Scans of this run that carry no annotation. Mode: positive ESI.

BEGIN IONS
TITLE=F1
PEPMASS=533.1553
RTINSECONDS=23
161.027 37
182.032 167
191.038 395
200.044 267
242.057 43
261.027 83
263.059 218
272.065 302
279.038 110
281.070 159
293.070 42
321.049 90
323.082 31
332.091 44
344.082 83
353.092 406
354.091 37
362.096 999
363.059 34
363.096 50
381.068 39
END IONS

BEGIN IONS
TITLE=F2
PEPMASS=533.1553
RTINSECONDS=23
170.035 34
182.033 155
191.037 424
200.044 218
242.051 51
254.054 43
261.026 111
263.059 230
272.065 415
279.040 113
281.070 188
321.051 151
344.086 140
353.091 482
354.095 70
362.097 999
363.055 40
363.099 96
381.072 46
END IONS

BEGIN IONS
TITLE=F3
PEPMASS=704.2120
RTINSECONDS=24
145.049 36
163.059 106
325.112 49
353.091 37
362.096 291
365.105 999
366.109 54
END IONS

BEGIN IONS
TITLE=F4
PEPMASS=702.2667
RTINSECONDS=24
91.038 33
127.038 38
145.048 166
163.059 547
263.060 36
272.064 79
281.071 55
325.114 185
343.125 58
353.091 156
362.097 999
363.098 68
365.106 171
END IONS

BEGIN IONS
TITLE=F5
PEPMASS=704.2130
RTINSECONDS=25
145.049 50
163.059 123
325.113 51
353.091 48
362.097 267
365.105 999
366.109 67
END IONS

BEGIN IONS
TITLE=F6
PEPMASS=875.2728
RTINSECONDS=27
353.090 49
362.097 999
363.099 101
533.157 116
533.660 45
END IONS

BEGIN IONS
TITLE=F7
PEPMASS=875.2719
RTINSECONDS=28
353.093 49
362.096 999
363.098 75
533.156 109
533.658 34
END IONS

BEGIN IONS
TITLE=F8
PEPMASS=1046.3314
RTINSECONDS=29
163.061 72
325.113 89
343.124 47
362.097 999
363.098 77
365.107 152
533.152 451
533.655 187
534.159 63
END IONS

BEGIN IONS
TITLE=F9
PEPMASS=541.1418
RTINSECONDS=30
85.028 63
127.041 81
163.055 89
174.965 68
198.968 171
210.969 63
228.980 107
234.990 88
253.031 70
258.988 64
271.058 130
275.004 79
277.000 999
289.009 71
321.022 65
337.020 127
349.023 84
374.107 82
379.034 402
380.043 104
397.044 372
439.052 70
END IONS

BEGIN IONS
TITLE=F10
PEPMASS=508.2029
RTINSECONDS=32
120.079 999
121.083 56
131.048 54
132.049 53
145.048 50
149.060 64
161.027 55
163.054 45
166.085 871
167.088 87
168.094 39
185.028 35
200.041 40
203.061 34
209.050 41
261.027 33
264.059 57
272.054 56
281.065 46
345.089 35
365.106 292
365.240 43
END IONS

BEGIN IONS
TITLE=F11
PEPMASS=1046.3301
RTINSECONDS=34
163.060 47
325.109 40
343.120 36
362.097 999
363.100 79
365.106 116
533.154 399
533.655 163
534.160 95
704.211 30
END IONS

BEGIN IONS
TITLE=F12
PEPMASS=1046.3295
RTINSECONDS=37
163.058 75
325.113 36
343.119 36
362.098 999
363.098 60
365.108 176
533.153 416
533.658 158
534.162 57
534.657 36
END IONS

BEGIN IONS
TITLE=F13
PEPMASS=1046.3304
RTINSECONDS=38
163.058 34
325.119 48
343.125 70
362.096 999
363.100 59
365.105 151
533.152 408
533.657 120
END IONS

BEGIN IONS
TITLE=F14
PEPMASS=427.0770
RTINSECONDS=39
142.998 182
144.066 67
158.996 62
170.994 275
177.005 144
189.006 254
191.047 82
194.996 133
201.003 218
203.025 97
226.039 70
237.033 137
247.836 67
261.027 606
263.033 81
268.027 85
279.038 999
279.082 109
280.046 213
321.041 103
349.064 63
376.042 92
END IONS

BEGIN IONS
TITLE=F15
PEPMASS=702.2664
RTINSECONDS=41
145.051 114
163.060 226
272.065 89
281.073 39
325.112 137
343.122 37
353.091 135
362.097 999
363.100 36
365.106 168
END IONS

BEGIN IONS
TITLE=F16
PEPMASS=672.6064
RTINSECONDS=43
152.029 69
164.059 101
182.034 184
191.042 223
196.075 86
200.043 266
209.053 110
261.030 88
263.060 95
272.070 169
273.048 69
273.084 73
279.037 80
281.070 176
321.054 133
323.081 110
353.090 437
362.095 999
363.064 76
381.068 113
483.102 68
622.025 183
END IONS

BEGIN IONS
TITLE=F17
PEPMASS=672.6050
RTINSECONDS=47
182.035 92
191.042 228
192.047 97
251.057 138
261.021 210
263.061 213
269.015 85
272.068 378
279.036 202
281.073 313
321.052 300
329.037 130
344.089 101
344.142 98
353.086 447
362.097 999
363.105 204
405.066 94
483.098 133
534.610 91
539.423 92
622.041 131
END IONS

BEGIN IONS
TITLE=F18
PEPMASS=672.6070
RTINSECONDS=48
191.040 185
200.043 196
219.018 74
242.056 68
253.018 80
255.023 70
263.060 220
272.063 261
279.039 83
281.069 273
321.052 155
332.082 118
333.044 73
334.991 76
338.001 74
344.088 61
353.091 458
358.998 74
362.097 999
363.099 99
511.089 70
622.026 75
END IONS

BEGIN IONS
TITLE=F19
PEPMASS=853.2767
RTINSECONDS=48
126.058 51
138.058 55
144.067 45
186.080 54
204.088 329
205.093 59
229.028 54
235.102 45
303.027 57
362.097 62
365.105 201
366.139 90
367.149 52
442.988 56
505.088 46
511.164 999
512.164 247
513.183 45
528.192 49
562.045 80
564.136 51
621.120 75
END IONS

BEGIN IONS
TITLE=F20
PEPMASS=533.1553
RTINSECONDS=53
173.023 86
189.007 55
191.036 251
199.019 63
200.040 59
201.887 57
261.031 114
263.057 240
272.068 153
278.999 51
279.036 113
280.048 61
281.073 109
284.974 55
291.045 53
304.044 58
309.052 57
333.042 51
353.090 300
362.097 999
363.060 72
363.100 84
END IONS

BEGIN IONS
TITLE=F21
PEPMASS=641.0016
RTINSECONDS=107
206.020 227
368.960 192
374.963 275
429.947 188
464.096 171
489.158 225
499.990 161
532.141 190
536.908 173
568.179 190
582.019 359
602.019 999
623.026 188
END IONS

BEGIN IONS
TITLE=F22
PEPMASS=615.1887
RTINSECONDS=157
145.065 58
157.018 39
279.087 33
301.072 106
302.076 41
303.068 33
337.104 999
338.108 283
339.112 57
344.983 40
356.169 35
389.419 33
431.977 47
440.026 33
450.423 54
451.031 35
477.984 47
525.148 32
531.563 33
538.221 35
580.057 32
595.378 32
END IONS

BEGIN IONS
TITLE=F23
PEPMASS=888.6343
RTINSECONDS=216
120.081 91
129.100 84
183.148 250
189.088 46
189.123 109
191.120 116
201.088 90
211.142 287
219.111 72
240.134 46
286.174 999
287.178 67
303.169 64
314.201 50
337.104 50
365.162 48
385.245 84
529.249 68
598.339 52
658.813 55
676.357 52
845.399 49
END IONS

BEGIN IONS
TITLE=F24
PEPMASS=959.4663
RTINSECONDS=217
143.116 31
183.148 264
184.147 33
189.125 95
211.144 257
212.144 52
286.175 999
287.181 197
385.244 85
787.867 46
788.110 49
830.372 31
858.902 37
859.408 33
END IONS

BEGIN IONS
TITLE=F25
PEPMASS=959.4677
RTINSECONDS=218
143.116 31
171.111 34
183.148 202
189.122 85
211.144 225
212.149 54
284.150 31
286.175 999
287.180 118
385.244 74
729.364 38
858.396 45
858.671 44
887.933 43
END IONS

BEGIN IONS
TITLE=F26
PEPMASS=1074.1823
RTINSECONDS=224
183.148 194
211.145 450
212.146 60
286.177 999
287.179 193
385.241 99
402.246 43
644.015 52
813.037 68
896.404 61
902.092 68
903.871 70
939.760 117
940.098 50
940.441 84
978.803 88
979.134 65
979.465 95
979.792 55
980.509 42
1026.557 48
1074.191 50
END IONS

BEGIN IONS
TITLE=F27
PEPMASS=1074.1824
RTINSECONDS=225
183.151 82
184.146 57
211.143 217
244.095 65
268.165 46
286.176 999
287.180 208
288.184 51
302.171 59
310.223 49
385.246 59
422.733 40
902.063 78
939.776 64
940.109 60
940.428 53
946.106 43
946.430 45
947.097 46
978.794 80
979.470 47
979.803 49
END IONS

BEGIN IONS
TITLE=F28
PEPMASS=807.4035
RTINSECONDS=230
111.101 76
159.112 167
183.147 524
187.108 94
189.123 147
202.998 87
211.145 491
217.081 101
226.125 76
244.094 90
286.177 999
287.178 100
297.921 81
301.124 78
351.000 85
370.427 81
501.558 80
580.211 92
615.176 83
672.441 94
698.045 82
721.705 83
END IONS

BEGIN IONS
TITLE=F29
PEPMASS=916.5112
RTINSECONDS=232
198.123 204
226.121 288
227.146 60
230.117 76
231.094 97
248.121 105
328.153 93
340.196 77
345.177 999
346.180 93
436.272 115
478.261 63
555.311 165
572.707 60
598.297 56
687.876 62
696.412 77
697.366 173
699.872 69
780.419 87
908.502 57
911.508 69
END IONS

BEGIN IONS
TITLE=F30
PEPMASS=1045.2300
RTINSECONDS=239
169.132 733
183.150 561
211.144 443
226.083 494
243.109 899
252.108 473
280.165 784
298.178 627
372.150 999
426.238 914
448.229 431
485.234 986
572.331 521
581.293 416
598.313 495
644.836 454
729.406 431
782.901 679
783.417 473
784.944 552
785.442 622
862.477 738
END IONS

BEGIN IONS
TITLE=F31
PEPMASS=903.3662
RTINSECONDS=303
115.087 200
126.050 201
159.090 194
169.130 273
183.147 500
197.130 171
211.142 435
212.141 266
217.133 202
226.118 999
226.154 186
227.102 170
227.126 215
243.108 203
309.155 199
323.178 261
327.165 277
436.254 196
507.220 176
509.298 190
624.370 270
666.363 180
END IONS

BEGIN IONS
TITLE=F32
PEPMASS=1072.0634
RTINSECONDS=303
183.149 463
197.130 174
198.124 252
211.145 428
226.118 999
226.153 170
309.153 163
323.171 352
327.164 193
339.201 161
354.177 204
436.254 361
453.246 210
470.239 240
511.284 196
572.326 152
598.304 274
624.363 265
640.378 324
640.884 224
753.445 173
1060.622 191
END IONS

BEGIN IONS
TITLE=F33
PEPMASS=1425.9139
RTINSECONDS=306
183.148 315
198.119 111
211.144 355
226.119 999
227.119 178
260.106 97
323.173 216
327.168 186
339.203 119
408.260 112
422.240 99
436.256 728
437.258 142
440.250 118
511.290 358
598.301 250
624.380 164
625.373 134
640.879 103
697.363 117
1059.615 138
1060.615 101
END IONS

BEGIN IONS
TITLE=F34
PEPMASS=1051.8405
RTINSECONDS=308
155.116 326
169.133 250
183.149 543
197.130 334
203.120 501
211.143 424
226.119 999
231.117 182
309.155 174
323.170 301
354.176 241
436.255 320
453.246 197
470.241 195
507.222 171
511.286 189
598.302 199
624.373 323
697.374 145
836.520 147
862.474 166
946.525 149
END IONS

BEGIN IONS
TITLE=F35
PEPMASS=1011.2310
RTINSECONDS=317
136.074 173
169.096 305
169.131 242
183.148 389
197.131 190
198.123 279
211.147 240
226.117 999
227.103 217
261.122 170
268.166 212
282.174 168
340.192 179
341.171 182
344.197 202
410.241 247
436.240 203
437.266 248
453.255 224
511.288 207
578.303 271
624.373 228
END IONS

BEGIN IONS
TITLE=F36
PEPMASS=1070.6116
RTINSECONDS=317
169.095 210
169.136 292
183.149 685
197.128 262
198.124 264
200.140 257
211.145 558
226.119 999
227.122 217
245.126 221
323.174 495
325.179 239
344.197 229
354.181 230
410.237 436
436.251 365
437.258 208
453.240 232
511.291 242
566.328 381
572.315 250
624.365 212
END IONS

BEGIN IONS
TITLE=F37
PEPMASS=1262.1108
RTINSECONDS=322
110.072 118
183.152 184
198.120 178
203.124 111
213.084 117
226.118 999
240.171 134
261.127 108
309.161 150
323.168 146
327.166 187
340.165 105
354.191 130
368.236 163
410.242 185
436.260 247
453.243 119
470.239 111
580.350 116
621.863 111
624.376 128
697.392 118
END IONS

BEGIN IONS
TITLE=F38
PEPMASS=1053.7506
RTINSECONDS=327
169.128 111
183.147 205
204.082 120
211.140 301
226.119 999
227.118 189
229.139 104
257.129 172
282.189 151
323.167 107
327.168 145
328.162 120
343.178 124
354.178 147
388.169 103
436.255 183
456.280 127
511.284 105
598.299 134
624.369 180
697.372 140
862.472 112
END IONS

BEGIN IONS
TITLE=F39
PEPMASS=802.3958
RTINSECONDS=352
126.085 53
142.024 74
152.067 67
155.118 46
220.035 366
221.038 50
250.047 80
268.054 69
286.089 60
337.274 999
338.279 186
374.743 51
429.501 43
505.120 43
515.147 57
538.929 60
556.297 76
586.333 52
591.093 45
604.332 52
651.352 52
754.615 61
END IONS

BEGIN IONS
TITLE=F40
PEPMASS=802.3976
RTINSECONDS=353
184.071 50
188.090 49
220.037 259
302.999 49
337.274 999
338.278 240
345.972 49
407.064 57
408.405 62
430.100 86
430.978 50
436.923 57
539.823 52
556.290 61
564.590 51
569.206 53
601.046 61
604.331 48
640.160 50
678.695 50
688.046 50
738.437 56
END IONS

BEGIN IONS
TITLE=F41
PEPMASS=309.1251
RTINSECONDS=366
112.034 55
132.996 93
144.995 94
148.963 65
150.965 78
151.018 68
170.991 55
179.051 92
180.049 59
187.008 72
189.013 59
211.100 156
227.074 73
229.111 173
241.050 53
243.067 83
247.123 556
265.132 999
266.136 231
269.125 56
281.105 128
283.140 106
END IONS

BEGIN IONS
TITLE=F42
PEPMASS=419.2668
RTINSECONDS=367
211.099 96
229.110 168
247.121 583
248.126 50
265.132 999
266.134 126
283.141 136
419.265 33
END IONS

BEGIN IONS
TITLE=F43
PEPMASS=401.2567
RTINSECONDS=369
97.991 33
172.015 45
172.858 32
211.096 83
229.114 136
246.988 44
247.075 47
247.120 622
248.127 82
249.155 67
253.755 30
258.044 34
265.132 999
266.133 102
267.132 69
283.143 119
324.141 32
325.162 63
327.190 47
339.148 32
341.228 50
353.973 37
END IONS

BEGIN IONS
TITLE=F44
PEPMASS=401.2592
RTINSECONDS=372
95.011 96
108.048 73
133.969 84
163.010 77
185.981 80
196.990 82
211.100 106
212.101 117
216.976 62
217.978 72
229.117 481
247.120 747
249.151 256
251.915 71
265.131 999
266.130 177
277.100 66
321.092 67
343.164 62
343.189 85
355.005 71
357.067 61
END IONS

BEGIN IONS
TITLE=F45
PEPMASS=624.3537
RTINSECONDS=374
393.971 37
455.988 37
475.996 33
477.991 59
540.006 136
558.015 40
622.029 999
END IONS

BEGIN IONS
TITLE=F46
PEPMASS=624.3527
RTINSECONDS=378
393.973 31
455.987 30
477.989 40
540.006 126
558.018 53
622.029 999
END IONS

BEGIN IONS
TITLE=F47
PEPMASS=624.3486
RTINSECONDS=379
393.971 47
455.986 41
475.993 49
477.988 64
540.006 133
558.016 42
622.028 999
END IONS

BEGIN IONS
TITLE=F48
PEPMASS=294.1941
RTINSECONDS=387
81.067 63
95.081 70
96.084 60
98.983 59
103.010 62
109.103 59
112.989 77
116.987 161
123.115 59
131.002 218
149.011 297
167.022 403
211.036 66
223.046 69
239.130 173
240.130 117
257.151 176
265.132 88
275.151 999
275.248 61
276.159 112
283.033 65
END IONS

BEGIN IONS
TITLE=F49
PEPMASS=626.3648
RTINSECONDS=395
123.117 35
221.079 31
234.051 60
265.259 35
292.941 49
331.953 34
339.290 333
340.297 66
393.975 40
413.998 42
438.189 32
477.997 62
540.004 51
541.008 208
542.014 48
559.016 44
622.028 114
623.032 999
624.035 381
END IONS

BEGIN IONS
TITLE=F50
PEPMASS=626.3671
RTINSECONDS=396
122.056 34
188.090 92
206.106 34
234.049 57
339.294 136
351.961 31
393.966 32
476.242 34
540.006 73
541.006 97
542.003 54
542.323 62
543.341 56
559.021 64
560.025 51
623.030 999
624.037 326
END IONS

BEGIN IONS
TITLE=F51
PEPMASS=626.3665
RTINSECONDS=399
122.061 45
152.071 77
154.087 39
172.096 93
188.089 72
234.052 222
276.066 49
308.093 68
339.289 516
340.294 97
416.976 39
456.987 47
478.000 43
479.995 46
541.011 50
542.318 81
554.319 140
572.334 140
573.333 46
622.036 51
623.031 999
624.035 411
END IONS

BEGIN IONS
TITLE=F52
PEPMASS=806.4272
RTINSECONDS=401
122.058 85
134.056 58
140.067 54
152.070 190
188.094 38
206.098 50
220.033 135
250.049 60
294.070 84
341.305 999
342.310 163
542.321 215
543.323 86
560.332 818
561.333 265
562.334 68
590.339 148
591.347 66
608.359 110
609.364 52
770.398 73
806.436 38
END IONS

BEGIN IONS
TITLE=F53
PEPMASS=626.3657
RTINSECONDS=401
136.076 118
154.085 154
172.098 55
188.093 49
190.109 45
234.052 82
276.063 48
291.954 45
311.948 52
339.288 570
340.289 68
353.966 42
393.967 45
478.987 63
540.003 70
541.016 144
554.317 77
560.023 64
572.333 127
573.331 60
623.030 999
624.033 305
END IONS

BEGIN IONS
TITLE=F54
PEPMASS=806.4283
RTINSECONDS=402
134.058 68
140.067 90
152.076 71
220.036 232
250.043 43
294.076 63
341.306 936
342.310 239
350.151 68
368.148 54
482.317 71
520.055 47
542.323 265
543.322 103
560.333 999
561.338 297
562.333 45
572.340 43
590.347 162
591.341 73
608.349 84
770.394 63
END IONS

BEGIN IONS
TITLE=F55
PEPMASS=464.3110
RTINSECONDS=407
98.985 37
170.989 39
181.933 40
231.967 40
259.127 34
265.135 33
268.073 35
283.148 47
287.126 39
288.873 64
292.299 999
293.304 246
310.311 318
311.317 36
327.291 41
337.208 39
360.198 34
390.276 85
391.313 32
400.228 35
437.352 36
446.303 60
END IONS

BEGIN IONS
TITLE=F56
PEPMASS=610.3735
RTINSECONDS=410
95.013 86
98.058 87
135.115 73
136.075 877
136.098 90
137.086 106
154.085 368
172.094 255
173.081 93
187.972 83
190.108 114
216.041 230
234.051 473
290.081 306
323.229 87
333.167 74
379.018 78
412.793 77
424.927 79
538.320 105
556.336 999
557.341 337
END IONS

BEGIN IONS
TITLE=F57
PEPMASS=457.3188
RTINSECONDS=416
239.131 95
257.142 193
275.152 999
276.155 127
277.186 53
293.163 448
294.166 49
311.174 92
END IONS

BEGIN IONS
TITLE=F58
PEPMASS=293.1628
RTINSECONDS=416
239.132 255
240.132 46
257.142 323
258.145 30
275.153 999
276.157 159
293.164 468
END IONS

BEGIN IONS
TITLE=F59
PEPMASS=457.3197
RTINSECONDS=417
239.133 111
257.142 204
275.153 999
276.157 102
277.186 75
293.162 405
294.167 66
311.174 56
END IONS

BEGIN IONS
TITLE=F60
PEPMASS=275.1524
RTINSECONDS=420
124.015 17
124.987 16
128.983 31
129.070 16
137.056 19
147.039 16
149.028 26
151.030 22
165.048 19
193.044 18
193.073 16
217.089 18
232.096 24
239.132 162
240.135 41
241.176 17
257.142 334
257.179 15
258.145 44
261.100 15
266.152 15
275.152 999
END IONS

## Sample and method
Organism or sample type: Homo sapiens
MS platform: maXis
Clinical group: healthy
Material: breast milk
Extract: methanol-water (4:1)
Method: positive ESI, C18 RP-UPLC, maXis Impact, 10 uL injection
